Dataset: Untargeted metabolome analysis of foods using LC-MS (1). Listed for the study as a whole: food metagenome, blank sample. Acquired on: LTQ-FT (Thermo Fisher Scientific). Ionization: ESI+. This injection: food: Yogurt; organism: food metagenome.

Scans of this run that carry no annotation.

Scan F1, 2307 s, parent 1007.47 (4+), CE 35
    934.5880 | 687
    1026.9755 | 504
    1094.6860 | 979
    1099.9883 | 438
    1148.5505 | 777
    1191.5480 | 666
    1245.6708 | 790
    1293.9576 | 434
    1958.2650 | 492
    1971.2924 | 1000
    1976.2068 | 793
    1979.8727 | 521
    1983.5568 | 403
    1999.7849 | 460

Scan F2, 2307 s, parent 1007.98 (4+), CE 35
    934.6547 | 515
    1027.1979 | 331
    1046.1643 | 73
    1094.9756 | 633
    1100.0798 | 131
    1148.9165 | 1000
    1191.9163 | 412
    1245.9279 | 701
    1246.6970 | 103
    1294.3517 | 169
    1924.4695 | 95
    1968.2386 | 160
    1969.1935 | 106
    1984.9949 | 94

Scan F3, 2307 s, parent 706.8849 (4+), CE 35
    575.4277 | 64
    648.1342 | 278
    661.5143 | 32
    665.9083 | 869
    667.0543 | 35
    751.1656 | 442
    812.1702 | 38
    821.2197 | 233
    863.9062 | 1000
    887.5966 | 710
    1938.0334 | 44
    1939.6315 | 41
    1964.4851 | 56
    1986.8370 | 41

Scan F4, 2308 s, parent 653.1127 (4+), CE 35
    562.1232 | 40
    594.2059 | 213
    612.0331 | 850
    679.3055 | 253
    749.3521 | 243
    792.0316 | 896
    815.7218 | 1000
    1951.4972 | 46
    1965.6648 | 196
    1971.2343 | 106
    1974.2775 | 179
    1985.7009 | 39
    1993.2965 | 78
    1997.1160 | 49

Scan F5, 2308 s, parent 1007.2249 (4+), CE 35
    934.5061 | 293
    1027.1189 | 358
    1094.7819 | 615
    1148.7578 | 1000
    1191.8862 | 374
    1245.7670 | 807
    1873.3439 | 152
    1927.5667 | 151
    1928.6171 | 226
    1959.4464 | 187
    1985.2487 | 154
    1997.4015 | 215
    1998.2146 | 161
    1999.5863 | 172

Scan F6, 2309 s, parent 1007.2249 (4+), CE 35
    1094.5159 | 208
    1148.5859 | 404
    1245.5374 | 242
    1908.3639 | 431
    1918.9240 | 318
    1959.7909 | 249
    1974.2494 | 1000
    1975.1508 | 225
    1978.6243 | 646
    1988.4579 | 323
    1991.3986 | 321
    1992.2030 | 290
    1996.1058 | 484
    1997.6954 | 200

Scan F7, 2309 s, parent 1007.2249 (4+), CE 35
    934.5605 | 238
    1027.2595 | 306
    1094.9546 | 685
    1100.2277 | 132
    1148.9375 | 1000
    1192.0010 | 364
    1197.1909 | 139
    1245.9613 | 744
    1294.1379 | 166
    1941.2571 | 120
    1965.3834 | 174
    1980.8655 | 235
    1985.4100 | 119
    1987.9890 | 180

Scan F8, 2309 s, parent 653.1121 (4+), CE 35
    574.9042 | 41
    594.2510 | 216
    612.0248 | 841
    679.2642 | 273
    749.3542 | 237
    792.0215 | 927
    809.7736 | 61
    815.7275 | 1000
    1910.8512 | 64
    1945.7657 | 79
    1974.4725 | 38
    1981.1710 | 88
    1982.0436 | 129
    1999.5032 | 174

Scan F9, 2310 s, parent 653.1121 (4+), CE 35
    575.3191 | 65
    594.3089 | 240
    612.1240 | 643
    679.4092 | 256
    704.7134 | 34
    749.3943 | 208
    792.1316 | 925
    815.8428 | 1000
    1903.8265 | 34
    1934.8792 | 36
    1960.3749 | 62
    1963.4093 | 37
    1980.8590 | 30
    1991.3685 | 62

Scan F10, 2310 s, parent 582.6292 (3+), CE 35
    263.1996 | 68
    527.8103 | 86
    678.1578 | 98
    742.6585 | 1000

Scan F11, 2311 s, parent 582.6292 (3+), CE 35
    263.1765 | 86
    385.8303 | 30
    527.9672 | 103
    678.2536 | 95
    742.6997 | 1000
    743.5590 | 158

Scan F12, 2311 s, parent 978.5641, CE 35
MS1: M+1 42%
    426.3195 | 37
    440.2628 | 79
    523.3587 | 88
    537.4352 | 125
    539.4021 | 85
    553.3849 | 40
    622.3813 | 79
    636.4225 | 42
    707.6042 | 207
    717.4733 | 145
    735.4930 | 1000
    860.2656 | 126
    960.6396 | 54
    961.6350 | 103

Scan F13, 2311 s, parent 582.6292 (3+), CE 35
    263.1029 | 84
    385.8786 | 49
    489.0813 | 38
    527.8109 | 73
    677.9877 | 43
    678.6711 | 71
    742.7044 | 1000
    743.6028 | 248

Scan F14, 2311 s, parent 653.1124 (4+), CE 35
    575.3431 | 64
    594.2247 | 231
    612.0723 | 660
    679.3063 | 292
    749.3013 | 269
    792.0267 | 857
    815.7587 | 1000
    1904.7233 | 57
    1915.5660 | 68
    1956.3724 | 40
    1965.7043 | 45
    1978.0695 | 56
    1996.6105 | 60
    1997.9967 | 52

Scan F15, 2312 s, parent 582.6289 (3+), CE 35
    263.1025 | 72
    385.8008 | 37
    527.8202 | 75
    678.1423 | 88
    742.6791 | 1000

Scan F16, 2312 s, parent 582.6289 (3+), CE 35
    263.1375 | 84
    385.8774 | 41
    527.8741 | 70
    678.1552 | 122
    742.7025 | 1000
    743.4974 | 166

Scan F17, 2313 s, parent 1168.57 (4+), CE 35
    982.1666 | 91
    1022.6016 | 131
    1095.3438 | 1000
    1192.4216 | 133
    1241.4780 | 581
    1281.0032 | 111
    1309.1661 | 690
    1363.2046 | 878
    1378.2413 | 134
    1406.1705 | 129
    1411.1785 | 101
    1460.2122 | 446
    1968.1132 | 276
    1991.1427 | 111

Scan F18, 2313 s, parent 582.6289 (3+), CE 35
    263.1257 | 114
    385.9556 | 50
    528.0223 | 124
    678.2632 | 131
    742.4936 | 712
    743.2300 | 1000
    976.5859 | 33

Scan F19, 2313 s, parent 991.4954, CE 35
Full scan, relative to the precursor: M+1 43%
    577.2905 | 108
    595.2198 | 191
    613.2556 | 241
    631.3013 | 168
    690.3891 | 88
    694.3279 | 353
    712.3337 | 1000
    730.3951 | 692
    791.3800 | 171
    823.3486 | 313
    841.4966 | 880
    859.3617 | 667
    973.4734 | 256
    974.4117 | 213

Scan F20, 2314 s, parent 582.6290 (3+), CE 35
    263.1241 | 123
    385.7742 | 57
    489.0259 | 43
    527.9547 | 144
    678.2702 | 167
    742.4901 | 996
    743.1524 | 1000
    976.6487 | 31

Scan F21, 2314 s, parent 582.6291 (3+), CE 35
    263.1393 | 70
    385.8561 | 39
    527.8006 | 97
    678.1658 | 95
    742.6731 | 1000

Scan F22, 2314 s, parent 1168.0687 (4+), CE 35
    1095.3818 | 851
    1192.4474 | 114
    1241.5198 | 514
    1260.0156 | 133
    1309.1827 | 746
    1314.2163 | 99
    1363.1923 | 1000
    1406.1466 | 365
    1460.2362 | 578
    1898.6134 | 147
    1964.8328 | 163
    1983.0485 | 193
    1998.0419 | 115
    1999.0643 | 163

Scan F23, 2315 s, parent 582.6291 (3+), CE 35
    263.1458 | 71
    385.9421 | 47
    527.8670 | 85
    678.2204 | 82
    742.7410 | 1000
    743.6633 | 210

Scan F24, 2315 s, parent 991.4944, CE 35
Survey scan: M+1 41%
    577.2633 | 199
    595.2650 | 172
    613.4222 | 298
    631.3744 | 92
    690.4249 | 118
    694.4819 | 356
    712.3437 | 1000
    730.4819 | 639
    791.3960 | 233
    823.5082 | 286
    841.4280 | 988
    859.3677 | 720
    973.4575 | 310
    974.3282 | 163

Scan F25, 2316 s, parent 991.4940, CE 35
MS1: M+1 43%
    577.2701 | 108
    595.3275 | 180
    613.3320 | 289
    631.3037 | 119
    690.3713 | 72
    694.4434 | 339
    712.4230 | 1000
    730.3459 | 714
    791.4205 | 196
    823.3204 | 308
    841.5427 | 758
    859.3917 | 710
    973.4325 | 235
    974.4604 | 181

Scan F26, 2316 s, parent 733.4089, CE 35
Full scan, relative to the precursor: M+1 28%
    351.2520 | 229
    369.1887 | 365
    434.2018 | 190
    438.2015 | 149
    456.0506 | 191
    464.1705 | 353
    472.3160 | 145
    482.3288 | 1000
    500.3170 | 570
    547.4160 | 319
    551.2835 | 411
    569.3043 | 859
    587.3878 | 811
    715.3795 | 758

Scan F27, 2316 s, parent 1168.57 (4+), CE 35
    1022.8375 | 109
    1095.3580 | 1000
    1241.5192 | 601
    1295.4954 | 106
    1309.1816 | 804
    1314.3149 | 158
    1363.1757 | 774
    1378.0120 | 119
    1406.2179 | 226
    1411.0731 | 116
    1460.1888 | 593
    1983.3328 | 167
    1988.6434 | 105
    1999.4701 | 227

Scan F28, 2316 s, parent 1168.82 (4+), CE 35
    1095.5166 | 638
    1192.7330 | 167
    1227.3575 | 96
    1241.6648 | 537
    1260.3074 | 170
    1281.2441 | 103
    1309.3187 | 711
    1363.3717 | 1000
    1378.2894 | 151
    1406.3766 | 284
    1411.2952 | 135
    1460.3993 | 609
    1941.8282 | 105
    1998.1677 | 270

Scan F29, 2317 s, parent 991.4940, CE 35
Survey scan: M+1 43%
    595.2438 | 188
    613.2899 | 292
    694.3544 | 385
    712.3322 | 1000
    713.4780 | 261
    730.3773 | 803
    791.3878 | 245
    823.3291 | 393
    841.4434 | 901
    842.4802 | 239
    859.4126 | 755
    860.4368 | 220
    973.4941 | 344
    974.4645 | 238

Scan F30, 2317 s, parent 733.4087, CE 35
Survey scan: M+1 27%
    351.1617 | 208
    368.9985 | 351
    434.1828 | 202
    438.2297 | 143
    456.0708 | 215
    464.1828 | 343
    482.2042 | 1000
    500.2880 | 566
    547.3712 | 324
    551.2001 | 402
    569.3109 | 758
    587.3033 | 825
    697.3563 | 96
    715.3691 | 662

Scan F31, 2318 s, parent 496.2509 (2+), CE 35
    262.1648 | 82
    361.1694 | 185
    415.2405 | 155
    476.2768 | 801
    480.3084 | 93
    487.3714 | 319
    516.3121 | 1000
    577.2784 | 399
    631.3327 | 472
    690.5225 | 82
    712.3412 | 96
    730.3840 | 295
    841.5284 | 196
    859.3481 | 836

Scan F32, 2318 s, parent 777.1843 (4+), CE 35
    571.9271 | 204
    655.5777 | 125
    693.3215 | 75
    884.7602 | 152
    917.4035 | 567
    931.7155 | 192
    982.7983 | 1000
    987.4688 | 795
    1029.5708 | 117
    1142.6272 | 99
    1244.6107 | 76
    1958.7235 | 75
    1991.9904 | 80
    1999.2620 | 86

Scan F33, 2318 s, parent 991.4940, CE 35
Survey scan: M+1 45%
    595.2401 | 172
    613.2620 | 324
    694.3862 | 306
    712.3649 | 1000
    713.4710 | 256
    730.3671 | 729
    791.3955 | 169
    823.4044 | 292
    841.4182 | 871
    842.4767 | 197
    859.3800 | 660
    860.4626 | 187
    973.4446 | 305
    974.4403 | 248

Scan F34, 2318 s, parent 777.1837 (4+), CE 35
    571.9839 | 191
    623.0942 | 96
    655.5844 | 113
    884.8509 | 164
    917.4549 | 322
    931.8230 | 153
    974.0947 | 76
    982.8645 | 1000
    987.5694 | 521
    1029.6497 | 90
    1061.9454 | 89
    1142.5859 | 80
    1946.3505 | 94
    1973.8894 | 70

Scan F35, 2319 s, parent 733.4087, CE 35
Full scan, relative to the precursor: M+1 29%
    351.0797 | 251
    369.2303 | 331
    434.2305 | 155
    438.2130 | 166
    456.3060 | 163
    464.2064 | 374
    472.4359 | 121
    482.2532 | 1000
    500.2458 | 504
    547.3940 | 361
    551.2324 | 429
    569.2579 | 799
    587.3213 | 775
    715.4266 | 611

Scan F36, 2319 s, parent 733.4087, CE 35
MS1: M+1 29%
    350.9993 | 209
    369.0486 | 366
    464.2107 | 327
    482.1913 | 1000
    483.3037 | 219
    500.2249 | 601
    547.3069 | 336
    551.2074 | 350
    569.2819 | 768
    570.2587 | 167
    587.2844 | 826
    588.3176 | 168
    715.4307 | 561
    716.4294 | 259

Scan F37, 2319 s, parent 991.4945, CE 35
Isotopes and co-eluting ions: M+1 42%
    595.1965 | 222
    613.2288 | 288
    694.4031 | 337
    712.3571 | 1000
    713.4583 | 174
    730.3673 | 801
    791.3529 | 183
    823.3174 | 308
    841.4222 | 851
    842.4099 | 183
    859.3950 | 757
    860.5326 | 151
    973.4698 | 342
    974.4192 | 258

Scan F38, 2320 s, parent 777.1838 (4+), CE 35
    572.0925 | 183
    622.8759 | 92
    655.6588 | 122
    917.4045 | 305
    931.6795 | 210
    982.7495 | 1000
    987.4914 | 456
    1029.6387 | 113
    1142.6138 | 74
    1966.9031 | 65
    1978.4978 | 114
    1979.5129 | 147
    1983.0553 | 63
    1994.6970 | 124

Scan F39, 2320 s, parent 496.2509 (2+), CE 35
    262.1993 | 67
    361.2262 | 190
    397.2560 | 77
    415.2211 | 124
    476.1852 | 844
    487.3264 | 325
    516.2094 | 1000
    577.2875 | 344
    631.2907 | 564
    690.3206 | 97
    712.4385 | 114
    730.3511 | 435
    841.4684 | 249
    859.4290 | 752

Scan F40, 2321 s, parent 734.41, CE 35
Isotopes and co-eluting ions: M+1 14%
    351.0973 | 218
    369.1409 | 291
    464.2023 | 388
    482.2338 | 1000
    483.3644 | 207
    500.2383 | 598
    547.3404 | 369
    551.2653 | 336
    569.2589 | 800
    570.3099 | 180
    587.2925 | 880
    588.4092 | 250
    715.4350 | 598
    716.4366 | 194

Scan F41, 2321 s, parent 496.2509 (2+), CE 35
    361.1311 | 211
    397.1510 | 89
    415.2250 | 126
    476.2826 | 958
    480.2488 | 109
    487.2687 | 319
    516.3090 | 1000
    577.3523 | 353
    631.3800 | 509
    690.3599 | 94
    712.3439 | 132
    730.3401 | 333
    841.4842 | 260
    859.3923 | 836

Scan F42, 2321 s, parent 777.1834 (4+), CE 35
    917.3527 | 418
    982.6675 | 579
    987.4617 | 333
    1915.6044 | 134
    1944.6200 | 300
    1949.4486 | 448
    1975.8102 | 194
    1981.8943 | 145
    1986.9633 | 145
    1987.7712 | 192
    1990.1813 | 448
    1995.2833 | 429
    1997.8524 | 1000
    1999.6428 | 487

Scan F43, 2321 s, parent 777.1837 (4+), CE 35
    571.8142 | 174
    623.1921 | 119
    655.6111 | 141
    884.7075 | 126
    917.5769 | 486
    931.7917 | 160
    982.8400 | 1000
    983.7250 | 87
    987.4977 | 521
    1029.5530 | 105
    1061.8862 | 77
    1970.2850 | 108
    1982.9564 | 168
    1988.2709 | 86

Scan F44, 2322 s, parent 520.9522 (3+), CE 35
    464.4304 | 1000
    696.0706 | 541

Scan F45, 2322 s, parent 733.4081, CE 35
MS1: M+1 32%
    351.0901 | 190
    369.1790 | 324
    434.2993 | 185
    464.2018 | 360
    482.2372 | 1000
    483.3177 | 204
    500.2557 | 574
    547.4037 | 361
    551.2504 | 367
    569.2672 | 792
    570.3047 | 195
    587.3156 | 836
    715.4495 | 634
    716.4540 | 235

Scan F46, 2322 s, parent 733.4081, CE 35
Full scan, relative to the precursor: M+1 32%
    465.2139 | 317
    482.2148 | 375
    483.1951 | 1000
    484.3030 | 587
    501.2279 | 609
    502.3526 | 298
    548.3706 | 326
    552.3884 | 395
    570.3322 | 840
    571.3220 | 562
    588.3637 | 914
    589.4107 | 456
    716.3699 | 714
    717.4159 | 826

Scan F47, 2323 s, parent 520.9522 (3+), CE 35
    464.4377 | 1000
    696.0855 | 604

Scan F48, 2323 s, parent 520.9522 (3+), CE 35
    464.5173 | 1000
    465.3663 | 40
    472.7933 | 36
    696.1807 | 506

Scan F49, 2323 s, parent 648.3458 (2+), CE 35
    461.3150 | 54
    566.2841 | 78
    574.3572 | 34
    575.3297 | 55
    639.4135 | 39
    722.3354 | 54
    835.5173 | 174
    949.4918 | 42
    954.5229 | 114
    1050.6184 | 65
    1131.6505 | 80
    1149.5179 | 1000

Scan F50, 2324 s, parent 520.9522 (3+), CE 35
    464.4283 | 1000
    696.0882 | 591

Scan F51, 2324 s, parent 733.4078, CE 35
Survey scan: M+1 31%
    482.1246 | 418
    483.2036 | 1000
    484.1859 | 555
    501.2537 | 664
    502.3273 | 417
    548.3195 | 410
    552.4215 | 461
    570.2836 | 793
    571.2651 | 693
    587.3887 | 333
    588.3390 | 940
    589.3781 | 739
    716.4104 | 697
    717.3793 | 977

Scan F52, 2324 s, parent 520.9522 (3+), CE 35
    464.5568 | 1000
    696.1441 | 492

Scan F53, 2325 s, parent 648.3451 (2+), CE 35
    461.2840 | 61
    566.2971 | 109
    574.3823 | 50
    575.3660 | 74
    639.3544 | 33
    722.5076 | 70
    835.3632 | 171
    949.5510 | 44
    954.4252 | 80
    1050.5382 | 78
    1131.4985 | 61
    1149.5361 | 1000

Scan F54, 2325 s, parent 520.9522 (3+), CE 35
    464.6341 | 1000
    695.9798 | 267
    696.6561 | 249

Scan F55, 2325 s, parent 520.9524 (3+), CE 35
    464.5160 | 1000
    696.1743 | 473

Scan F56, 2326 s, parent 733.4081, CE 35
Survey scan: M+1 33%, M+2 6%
    466.1867 | 289
    482.2637 | 333
    483.2717 | 512
    484.2100 | 761
    501.3669 | 365
    502.3071 | 543
    548.4269 | 304
    549.3121 | 410
    553.3790 | 277
    570.2996 | 433
    571.3458 | 792
    588.2811 | 484
    589.3576 | 880
    717.5022 | 1000

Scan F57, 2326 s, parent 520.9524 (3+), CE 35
    464.5836 | 1000
    695.9471 | 285
    696.6474 | 260

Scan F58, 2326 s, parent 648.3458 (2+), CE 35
    461.2859 | 64
    566.2840 | 80
    574.3840 | 43
    575.4005 | 69
    630.7462 | 31
    722.4669 | 59
    835.5312 | 204
    897.6458 | 36
    949.5735 | 37
    954.5129 | 77
    1050.5288 | 58
    1131.5779 | 69
    1149.0862 | 63
    1149.6886 | 1000

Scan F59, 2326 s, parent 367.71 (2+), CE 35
    159.1031 | 137
    186.9469 | 360
    234.0812 | 410
    300.2120 | 114
    347.2032 | 191
    358.3623 | 533
    387.2141 | 181
    434.1680 | 218
    482.1711 | 332
    500.2090 | 355
    547.3004 | 1000
    548.2966 | 146
    569.2173 | 239
    587.3408 | 269

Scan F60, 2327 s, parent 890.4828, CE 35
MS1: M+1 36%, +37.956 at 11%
    470.2381 | 75
    551.3125 | 118
    569.3293 | 316
    587.3564 | 278
    612.3248 | 68
    622.3720 | 193
    640.4601 | 299
    658.3354 | 325
    723.2704 | 380
    741.4396 | 708
    759.3697 | 622
    836.4592 | 110
    854.3594 | 256
    872.4673 | 1000
